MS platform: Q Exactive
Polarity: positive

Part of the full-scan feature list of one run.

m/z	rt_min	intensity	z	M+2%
604.168	4.34	1.7e5	-	-
423.092	4.34	1.2e5	-	-
731.540	4.34	1.1e5	-	-
266.067	4.34	1.0e5	-	-
330.118	4.34	1.0e5	-	-
440.084	4.34	9.3e4	-	-
344.045	4.36	3.6e5	-	-
813.619	4.36	2.8e5	-	-
614.194	4.36	2.6e5	-	-
618.185	4.36	2.3e5	-	-
84.508	4.36	2.1e5	-	-
176.104	4.36	2.0e5	-	-
763.596	4.36	1.8e5	-	-
600.121	4.36	1.6e5	-	-
766.572	4.36	1.6e5	-	-
500.142	4.36	8.7e4	-	-
245.194	4.36	7.8e4	-	-
227.139	4.36	7.5e4	-	-
158.190	4.36	7.1e4	-	-
744.553	4.39	2.1e5	-	-
529.169	4.39	1.5e5	-	-
202.107	4.39	1.4e5	-	-
215.139	4.39	1.4e5	-	-
227.085	4.39	1.1e5	-	-
839.632	4.39	1.0e5	-	-
388.123	4.39	9.7e4	-	-
129.109	4.39	9.4e4	-	-
543.185	4.39	6.6e4	-	-
221.121	4.41	4.8e5	-	-
584.184	4.41	4.5e5	-	-
424.089	4.41	3.9e5	1	-
636.193	4.41	3.0e5	-	-
118.065	4.41	2.0e5	-	-
583.187	4.41	1.5e5	-	-
368.099	4.41	1.4e5	-	-
497.032	4.41	1.2e5	-	-
773.623	4.41	1.1e5	-	-
187.180	4.41	9.5e4	-	-
750.541	4.41	8.0e4	-	-
313.175	4.41	7.8e4	-	-
111.081	4.43	4.7e5	-	-
768.588	4.43	4.3e5	1	-
540.195	4.43	4.2e5	-	-
794.604	4.43	4.2e5	1	-
347.108	4.43	4.0e5	-	-
836.614	4.43	3.7e5	1	-
747.608	4.43	3.7e5	-	-
832.584	4.43	3.5e5	1	-
574.157	4.43	3.3e5	-	-
797.623	4.43	3.3e5	-	-
158.090	4.43	3.0e5	-	-
199.116	4.43	2.7e5	-	-
131.049	4.43	2.6e5	-	-
617.150	4.43	2.5e5	-	-
216.087	4.43	2.0e5	-	-
539.199	4.43	2.0e5	-	-
780.552	4.43	1.7e5	-	-
171.103	4.43	1.7e5	-	-
398.151	4.43	1.6e5	-	-
190.086	4.43	1.6e5	-	-
830.569	4.43	1.6e5	1	-
577.176	4.43	1.6e5	-	-
775.602	4.43	1.6e5	-	-
463.158	4.43	1.6e5	-	-
103.054	4.43	1.5e5	-	-
296.114	4.43	1.5e5	-	-
384.771	4.43	1.5e5	-	-
278.087	4.43	1.4e5	-	-
149.060	4.43	1.4e5	-	-
701.557	4.43	1.3e5	-	-
770.564	4.43	1.3e5	-	-
792.589	4.43	1.2e5	-	-
904.589	4.43	1.1e5	-	-
794.567	4.43	1.1e5	-	-
644.205	4.43	1.0e5	-	-
229.154	4.43	1.0e5	-	-
663.099	4.43	9.9e4	-	-
796.583	4.43	9.8e4	-	-
820.620	4.43	9.8e4	-	-
791.561	4.43	9.3e4	-	-
354.102	4.43	9.1e4	-	-
114.073	4.43	9.1e4	-	-
91.054	4.43	8.6e4	-	-
281.098	4.43	8.1e4	-	-
838.558	4.43	7.4e4	-	-
217.140	4.46	4.0e5	-	-
814.630	4.46	3.5e5	-	-
411.113	4.46	3.2e5	-	-
261.071	4.46	2.9e5	-	-
806.568	4.46	2.8e5	1	-
530.168	4.46	2.7e5	1	-
813.682	4.46	2.5e5	-	-
753.560	4.46	2.0e5	-	-
858.597	4.46	1.6e5	-	-
202.090	4.46	1.6e5	-	-
393.159	4.46	1.6e5	-	-
87.399	4.46	1.6e5	-	-
596.185	4.46	1.5e5	-	-
660.237	4.46	1.3e5	-	-
207.113	4.46	1.3e5	-	-
84.620	4.46	1.1e5	-	-
87.623	4.46	1.1e5	-	-
854.567	4.46	1.1e5	-	-
81.394	4.46	8.9e4	-	-
98.077	4.46	8.8e4	-	-
716.557	4.46	8.6e4	-	-
816.642	4.46	8.3e4	-	-
857.586	4.46	8.0e4	-	-
792.553	4.46	7.0e4	-	-
627.176	4.48	4.6e5	-	-
834.600	4.48	3.9e5	-	-
558.165	4.48	1.8e5	-	-
775.638	4.48	1.8e5	-	-
719.576	4.48	1.8e5	-	-
575.177	4.48	1.7e5	-	-
556.189	4.48	1.6e5	-	-
176.175	4.48	1.6e5	-	-
511.158	4.48	1.5e5	-	-
704.522	4.48	1.5e5	-	-
152.108	4.48	1.4e5	-	-
627.212	4.48	1.4e5	-	-
718.537	4.48	1.2e5	-	-
800.614	4.48	1.1e5	-	-
396.113	4.48	9.8e4	-	-
166.143	4.48	9.4e4	-	-
840.643	4.48	9.1e4	-	-
420.201	4.48	8.9e4	-	-
230.113	4.48	8.6e4	-	-
90.066	4.48	7.8e4	-	-
706.537	4.51	3.6e5	-	-
423.129	4.51	2.0e5	-	-
838.629	4.51	1.9e5	-	-
425.129	4.51	1.3e5	-	-
773.587	4.51	1.3e5	-	-
441.124	4.51	1.2e5	-	-
128.108	4.51	9.1e4	-	-
233.077	4.51	8.3e4	-	-
546.163	4.51	7.9e4	-	-
771.606	4.51	6.7e4	-	-
568.190	4.53	3.8e5	-	-
140.079	4.53	2.9e5	-	-
206.048	4.53	2.4e5	-	-
145.030	4.53	1.5e5	-	-
243.183	4.53	1.5e5	-	-
814.686	4.53	1.4e5	-	-
856.583	4.53	1.4e5	-	-
567.193	4.53	1.1e5	-	-
375.072	4.53	1.0e5	-	-
767.539	4.53	8.2e4	-	-
87.511	4.53	7.3e4	-	-
774.598	4.56	2.8e5	-	-
176.120	4.56	2.2e5	-	-
835.603	4.56	1.8e5	-	-
756.551	4.56	1.7e5	-	-
184.073	4.56	1.4e5	-	-
205.051	4.56	1.3e5	-	-
745.593	4.56	1.2e5	-	-
228.123	4.56	9.6e4	-	-
785.587	4.58	3.8e5	-	-
585.204	4.58	3.4e5	-	-
730.537	4.58	2.3e5	-	-
772.583	4.58	2.2e5	-	-
436.108	4.58	1.8e5	-	-
707.540	4.58	1.6e5	-	-
527.201	4.58	1.1e5	-	-
582.205	4.58	9.2e4	-	-
630.188	4.58	8.8e4	-	-
394.098	4.58	7.5e4	-	-
598.200	4.58	7.4e4	-	-
139.087	4.58	6.0e4	-	-
353.116	4.61	3.5e5	-	-
790.621	4.61	3.5e5	-	-
587.201	4.61	1.6e5	-	-
435.182	4.61	1.2e5	-	-
500.185	4.61	1.2e5	-	-
180.080	4.61	9.5e4	-	-
522.356	4.61	9.3e4	-	-
393.083	4.61	7.7e4	-	-
484.147	4.61	7.7e4	-	-
168.066	4.61	7.6e4	-	-
242.100	4.61	7.5e4	-	-
524.371	4.63	1.9e5	-	-
242.066	4.63	1.3e5	-	-
379.087	4.63	8.4e4	-	-
237.169	4.63	7.5e4	-	-
202.035	4.63	7.0e4	-	-
88.076	4.66	2.9e5	-	-
380.099	4.66	8.4e4	-	-
781.555	4.66	7.1e4	-	-
377.087	4.68	1.1e5	-	-
400.065	4.68	9.1e4	-	-
352.064	4.68	7.6e4	-	-
147.092	4.71	8.2e4	-	-
231.097	4.73	4.8e5	-	-
432.079	4.73	4.4e5	-	-
160.043	4.73	4.1e5	-	-
378.083	4.73	4.0e5	-	-
510.212	4.73	2.0e5	-	-
348.092	4.73	1.2e5	-	-
158.045	4.73	7.4e4	-	-
616.152	4.73	6.7e4	-	-
383.217	4.73	6.3e4	-	-
540.137	4.76	1.7e5	-	-
187.108	4.76	1.5e5	-	-
496.340	4.76	1.3e5	-	-
217.071	4.76	9.6e4	-	-
227.139	4.76	8.3e4	-	-
218.102	4.76	7.7e4	-	-
85.028	4.76	6.6e4	-	-
130.086	4.76	5.7e4	-	-
204.087	4.78	2.5e5	-	-
176.071	4.78	1.7e5	-	-
600.157	4.78	1.1e5	-	-
302.243	4.78	1.1e5	-	-
142.050	4.78	9.9e4	-	-
518.188	4.78	9.7e4	-	-
171.029	4.78	9.2e4	-	-
200.176	4.78	9.2e4	-	-
557.149	4.78	8.5e4	-	-
272.087	4.78	8.5e4	-	-
524.140	4.78	8.3e4	-	-
271.064	4.78	7.3e4	-	-
90.091	4.78	7.1e4	-	-
282.118	4.81	2.7e5	-	-
260.076	4.81	2.1e5	-	-
227.183	4.81	1.3e5	-	-
252.034	4.81	9.7e4	-	-
189.059	4.81	8.7e4	-	-
306.099	4.81	8.5e4	-	-
110.024	4.81	8.4e4	-	-
112.051	4.81	7.7e4	-	-
101.060	4.81	6.9e4	-	-
270.148	4.81	6.6e4	-	-
473.264	4.81	6.6e4	-	-
198.185	4.81	6.5e4	-	-
192.050	4.81	6.2e4	-	-
274.274	4.83	9.4e4	-	-
600.240	4.83	7.6e4	-	-
357.088	4.83	7.1e4	-	-
530.152	4.83	6.2e4	-	-
168.123	4.83	6.1e4	-	-
350.088	4.83	6.0e4	-	-
420.318	4.83	5.8e4	-	-
408.113	4.83	5.8e4	-	-
228.048	4.83	5.3e4	-	-
558.145	4.86	3.4e5	1	-
310.248	4.86	3.2e5	1	-
455.057	4.86	2.5e5	-	-
197.092	4.86	2.3e5	-	-
376.087	4.86	1.4e5	-	-
251.175	4.86	7.9e4	-	-
471.031	4.86	7.5e4	-	-
448.053	4.86	6.6e4	-	-
162.998	4.86	5.3e4	-	-
304.113	4.88	3.9e5	-	-
229.082	4.88	1.8e5	-	-
288.082	4.88	9.8e4	-	-
457.147	4.88	9.6e4	-	-
476.090	4.88	7.7e4	-	-
246.060	4.88	7.1e4	-	-
197.056	4.88	6.8e4	-	-
160.061	4.88	6.0e4	-	-
247.042	4.88	5.7e4	-	-
173.056	4.88	5.2e4	-	-
202.071	4.91	4.0e5	-	-
212.164	4.91	1.2e5	-	-
321.081	4.91	1.2e5	-	-
173.083	4.91	1.2e5	-	-
230.175	4.91	9.9e4	-	-
529.095	4.91	8.3e4	-	-
343.063	4.93	1.4e5	-	-
103.039	4.93	1.1e5	-	-
310.112	4.93	5.5e4	-	-
449.049	4.96	2.2e5	-	-
244.081	4.96	9.6e4	-	-
173.152	4.96	8.9e4	-	-
443.059	4.96	6.6e4	-	-
172.061	4.96	6.4e4	-	-
584.162	4.96	5.9e4	-	-
364.087	4.96	5.7e4	-	-
138.091	4.98	8.2e4	-	-
202.035	4.98	6.6e4	-	-
496.146	4.98	6.4e4	-	-
272.075	4.98	5.0e4	-	-
250.092	5.01	3.3e5	-	-
232.081	5.01	2.9e5	-	-
137.071	5.01	2.5e5	-	-
213.160	5.01	6.6e4	-	-
494.100	5.01	6.3e4	-	-
248.076	5.03	1.1e5	-	-
512.178	5.03	9.8e4	-	-
147.055	5.03	8.1e4	-	-
114.091	5.03	7.9e4	-	-
510.162	5.03	7.5e4	-	-
581.200	5.03	5.5e4	-	-
259.092	5.03	4.9e4	-	-
591.216	5.06	3.3e5	-	-
554.188	5.06	3.2e5	1	-
602.210	5.06	2.7e5	-	-
427.167	5.06	2.3e5	-	-
174.089	5.06	2.3e5	-	-
173.086	5.06	2.0e5	-	-
429.080	5.06	1.7e5	-	-
623.242	5.06	1.5e5	-	-
523.205	5.06	1.5e5	-	-
209.092	5.06	1.4e5	-	-
270.108	5.06	1.4e5	-	-
514.157	5.06	1.4e5	-	-
465.151	5.06	1.3e5	-	-
173.032	5.06	9.9e4	-	-
381.186	5.06	9.6e4	-	-
445.075	5.06	9.1e4	-	-
624.191	5.06	8.4e4	-	-
633.251	5.06	8.4e4	-	-
645.224	5.06	8.2e4	-	-
602.240	5.06	7.7e4	-	-
692.299	5.06	7.3e4	-	-
452.176	5.06	7.2e4	-	-
473.218	5.06	6.6e4	-	-
481.147	5.06	6.4e4	-	-
196.126	5.06	6.3e4	-	-
123.092	5.06	6.1e4	-	-
243.097	5.06	6.0e4	-	-
199.089	5.06	6.0e4	-	-
137.035	5.06	5.9e4	-	-
564.170	5.06	5.5e4	-	-
99.055	5.06	5.1e4	-	-
206.085	5.06	4.5e4	-	-
548.210	5.08	2.6e5	-	-
523.182	5.08	2.0e5	-	-
545.212	5.08	2.0e5	-	-
302.098	5.08	1.8e5	-	-
415.065	5.08	1.6e5	-	-
290.087	5.08	1.6e5	-	-
537.198	5.08	1.4e5	-	-
466.200	5.08	1.3e5	-	-
615.228	5.08	9.3e4	-	-
391.171	5.08	9.3e4	-	-
685.282	5.08	8.0e4	-	-
198.149	5.08	8.0e4	-	-
490.155	5.08	7.8e4	-	-
123.100	5.08	7.4e4	-	-
168.066	5.08	6.6e4	-	-
435.080	5.08	6.3e4	-	-
114.055	5.08	6.0e4	-	-
371.315	5.08	5.1e4	-	-
746.323	5.08	5.0e4	-	-
616.224	5.11	3.3e5	1	-
583.203	5.11	1.5e5	-	-
530.199	5.11	1.1e5	-	-
553.194	5.11	7.9e4	-	-
532.199	5.11	6.7e4	-	-
566.188	5.11	6.7e4	-	-
386.155	5.11	5.6e4	-	-
203.175	5.11	4.4e4	-	-
496.183	5.13	2.5e5	-	-
747.318	5.13	2.0e5	1	-
570.183	5.13	1.9e5	1	-
561.205	5.13	1.3e5	-	-
173.101	5.13	1.2e5	-	-
673.282	5.13	1.2e5	-	-
680.299	5.13	1.2e5	-	-
139.115	5.13	1.0e5	-	-
261.108	5.13	6.5e4	-	-
193.143	5.13	5.9e4	-	-
359.108	5.13	5.3e4	-	-
761.352	5.13	5.0e4	-	-
187.180	5.13	4.9e4	-	-
754.335	5.16	2.1e5	-	-
552.173	5.16	1.6e5	-	-
180.146	5.16	1.5e5	-	-
577.200	5.16	1.2e5	-	-
503.200	5.16	1.2e5	-	-
169.134	5.16	1.1e5	-	-
298.096	5.16	8.2e4	-	-
330.079	5.16	7.7e4	-	-
603.213	5.16	7.4e4	-	-
256.175	5.16	7.1e4	-	-
198.087	5.16	5.9e4	-	-
254.087	5.16	5.6e4	-	-
531.195	5.18	3.9e5	-	-
544.193	5.18	1.2e5	-	-
495.185	5.18	8.9e4	-	-
273.071	5.18	7.4e4	-	-
386.073	5.18	4.8e4	-	-
213.087	5.18	4.4e4	-	-
266.087	5.21	1.1e5	-	-
559.189	5.21	8.5e4	-	-
139.050	5.21	8.2e4	-	-
230.113	5.23	2.1e5	-	-
138.122	5.23	1.1e5	-	-
217.107	5.23	5.5e4	-	-
227.103	5.26	5.1e4	-	-
753.336	5.26	4.8e4	-	-
755.338	5.26	4.3e4	-	-
171.048	5.28	1.0e5	-	-
223.092	5.28	6.6e4	-	-
172.080	5.28	6.0e4	-	-
139.087	5.28	5.8e4	-	-
284.294	5.28	4.6e4	-	-
